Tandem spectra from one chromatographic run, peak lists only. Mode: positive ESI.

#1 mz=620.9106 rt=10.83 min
ProductMz	Intensity
620.911	100
144.077	7
333.190	5
177.111	5
166.090	5
377.214	5
613.345	5
188.100	4
133.087	4
210.109	4

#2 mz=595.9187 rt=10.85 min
ProductMz	Intensity
177.112	100
144.077	99
133.085	79
166.092	43
124.085	36
421.237	30
377.215	29
463.263	29
188.100	24
221.140	23

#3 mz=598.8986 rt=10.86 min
ProductMz	Intensity
598.896	100
177.111	10
377.213	6
419.221	6
485.348	6
499.346	6
333.190	6
144.078	5

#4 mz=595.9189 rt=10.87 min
ProductMz	Intensity
133.085	100
177.113	94
166.090	60
421.244	55
144.076	53
331.172	36
221.137	33

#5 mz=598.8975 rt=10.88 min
ProductMz	Intensity
598.898	100
144.076	13
166.090	9
177.109	8
377.214	7

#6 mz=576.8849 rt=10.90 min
ProductMz	Intensity
576.883	100
177.112	15
144.073	14
377.214	11
166.090	8
133.081	6

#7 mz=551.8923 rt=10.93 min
ProductMz	Intensity
133.087	100
177.112	61
289.164	57
144.078	55
166.088	54
221.136	49
377.208	37
471.328	36
481.251	35

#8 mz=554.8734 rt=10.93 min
ProductMz	Intensity
554.871	100
177.110	12
144.074	11
133.086	9

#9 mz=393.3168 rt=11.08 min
ProductMz	Intensity
149.023	100
393.316	19
391.303	18
150.026	13
167.033	6
163.148	5

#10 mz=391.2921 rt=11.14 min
ProductMz	Intensity
149.023	100
150.027	12
343.339	5
149.129	4
163.056	3

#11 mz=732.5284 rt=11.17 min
ProductMz	Intensity
732.528	100
227.200	8

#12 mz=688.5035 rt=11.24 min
ProductMz	Intensity
688.503	100
228.200	6

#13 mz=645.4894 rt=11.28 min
ProductMz	Intensity
645.490	100
643.473	22

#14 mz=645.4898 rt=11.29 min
ProductMz	Intensity
645.489	100
643.474	87

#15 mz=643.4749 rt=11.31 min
ProductMz	Intensity
643.475	100
228.204	2
227.201	2
229.206	1
443.297	1

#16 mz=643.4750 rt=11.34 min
ProductMz	Intensity
643.476	100
228.204	2
227.202	2
229.206	1
443.301	1

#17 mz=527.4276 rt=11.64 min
ProductMz	Intensity
527.427	100
525.417	2

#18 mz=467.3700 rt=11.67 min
ProductMz	Intensity
467.371	100

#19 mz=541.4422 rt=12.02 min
ProductMz	Intensity
541.442	100
539.427	15

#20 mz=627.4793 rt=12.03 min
ProductMz	Intensity
627.479	100
626.435	4
626.927	4

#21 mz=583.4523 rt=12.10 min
ProductMz	Intensity
583.453	100
582.403	2

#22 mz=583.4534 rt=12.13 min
ProductMz	Intensity
583.454	100
582.896	4
582.406	4

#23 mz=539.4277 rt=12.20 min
ProductMz	Intensity
539.427	100
538.379	4
538.876	2

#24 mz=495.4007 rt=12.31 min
ProductMz	Intensity
495.400	100

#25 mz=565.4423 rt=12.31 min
ProductMz	Intensity
565.442	100

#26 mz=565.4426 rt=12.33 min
ProductMz	Intensity
565.444	100

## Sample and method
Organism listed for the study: Homo sapiens
Mass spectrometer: maXis
This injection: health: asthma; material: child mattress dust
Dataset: Mattress Dust
Accession: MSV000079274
